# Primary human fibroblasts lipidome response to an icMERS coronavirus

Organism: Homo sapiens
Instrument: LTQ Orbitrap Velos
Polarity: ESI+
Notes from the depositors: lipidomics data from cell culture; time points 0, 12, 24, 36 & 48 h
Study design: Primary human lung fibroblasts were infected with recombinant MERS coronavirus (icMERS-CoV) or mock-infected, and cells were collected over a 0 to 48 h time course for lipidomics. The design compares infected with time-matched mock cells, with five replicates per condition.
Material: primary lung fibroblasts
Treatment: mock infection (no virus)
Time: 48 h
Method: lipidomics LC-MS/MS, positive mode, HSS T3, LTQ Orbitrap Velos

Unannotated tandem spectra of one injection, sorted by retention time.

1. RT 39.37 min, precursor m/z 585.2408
(568.2566 100), (567.4557 39), (211.1958 33), (340.1036 19), (566.3187 10), (527.4608 9), (299.2863 7), (513.5294 6), (525.5406 6), (419.1706 5), (505.5604 4), (456.8051 4), (529.5071 4), (341.2063 4), (465.3191 3), (549.5671 3), (446.8624 3), (474.7256 3), (369.2681 3), (356.2542 3), (490.5476 3), (454.5368 2), (541.1761 2), (550.5482 2), (524.6528 2), (232.1584 2), (379.2420 2), (348.2829 2)

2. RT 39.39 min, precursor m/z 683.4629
(666.2919 100), (665.6215 23), (429.1430 10), (625.4731 10), (664.8033 9), (264.3008 8), (623.0223 7), (674.1473 6), (559.6335 5), (494.4657 5), (341.0359 5), (409.3047 5), (355.1014 4), (553.5139 4), (502.5752 4), (521.8524 4), (563.5467 4), (309.3222 3), (621.1774 3), (291.2532 3), (552.4918 3), (609.6970 3), (640.5325 3), (602.4897 3), (647.5045 2), (403.2628 2), (461.3626 2), (575.1895 2)

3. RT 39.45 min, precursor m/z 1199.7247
(1181.8160 100), (886.8795 27), (290.0878 10), (746.8135 8), (859.3732 8), (587.4094 7), (949.8342 5), (745.7551 5), (927.6354 5), (915.7761 5), (936.6687 5), (885.9040 4), (910.0997 4), (1014.4376 4), (842.4216 2)

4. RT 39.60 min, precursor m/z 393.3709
(375.3580 100), (376.2791 30), (281.2648 27), (357.4051 17), (150.0200 14), (151.0799 13), (148.9724 11), (317.3266 11), (280.2047 10), (333.3642 9), (335.3203 9), (277.2615 9), (113.1111 8), (137.1099 8), (279.1912 8), (351.3540 6), (295.3693 5), (165.1948 5), (205.2325 5), (179.1221 5), (154.9362 4), (109.1112 4), (267.1566 4), (318.3600 4), (385.0207 4), (337.2670 4), (122.0598 4), (221.2072 4)

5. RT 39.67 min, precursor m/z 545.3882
(527.4596 100), (500.4163 49), (487.3652 46), (528.4712 45), (498.4171 28), (517.4492 20), (499.5893 17), (510.5489 15), (485.4685 15), (419.3334 13), (513.5187 12), (337.4010 12), (418.4569 11), (435.2437 11), (445.4715 10), (387.3689 10), (311.2197 10), (471.4062 10), (361.3749 10), (369.0696 8), (322.1272 8), (519.1174 8), (273.0266 7), (278.1265 7), (291.3409 7), (401.3120 7), (303.2712 7), (283.2657 7)

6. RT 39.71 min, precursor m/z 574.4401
(339.3717 100), (556.6185 83), (557.5461 79), (515.4805 52), (340.3392 49), (312.2806 47), (265.2321 46), (555.6472 43), (513.9943 43), (539.0580 35), (487.4560 29), (369.3998 28), (313.3132 26), (309.3191 24), (235.2269 23), (565.3599 23), (489.1989 23), (518.4449 23), (417.0139 22), (284.3271 21), (385.3059 19), (314.3874 19), (516.4999 19), (337.3578 17), (393.4792 17), (511.2952 17), (455.3726 15), (247.1965 15)

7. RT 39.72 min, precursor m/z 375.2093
(375.2083 100), (319.1458 75), (263.0833 17)

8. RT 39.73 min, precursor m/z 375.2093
(319.2085 100), (359.0875 23), (357.3370 17), (320.3522 9), (263.1974 5), (270.1709 3), (339.4137 2), (317.2828 2), (152.1036 2), (358.2874 2)

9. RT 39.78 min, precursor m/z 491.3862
(473.5030 100), (435.3306 16), (474.4683 15), (433.5150 15), (483.1236 13), (431.3116 12), (455.7546 12), (417.3868 10), (270.1723 8), (235.2138 7), (449.4197 7), (359.3068 6), (403.3482 6), (347.7888 6), (365.1648 5), (434.4309 5), (122.9973 5), (388.4375 5), (447.2980 4), (281.2847 4), (472.3533 4), (371.3610 4), (289.3495 3), (419.3639 3), (181.1676 3), (223.1029 3), (332.3449 3), (241.3065 3)

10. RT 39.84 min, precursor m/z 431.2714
(375.2083 100), (319.1460 15), (431.2704 12), (98.9840 8), (311.2936 4), (149.0235 4), (208.9532 3)

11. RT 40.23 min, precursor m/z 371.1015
(285.0099 100), (355.0703 68), (266.9993 32), (299.0622 6), (281.0518 6), (149.0450 5), (268.9783 4), (339.0394 3), (195.0360 2)

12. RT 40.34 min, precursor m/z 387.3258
(201.0395 100), (219.0677 12), (369.4017 12), (173.0072 9), (201.9232 9), (243.1823 6), (149.0531 4), (289.2230 4), (217.1104 3), (203.1730 3), (135.0517 3), (351.3998 2), (313.2603 2), (329.2783 2), (95.1104 2), (133.0687 2), (137.0360 2)
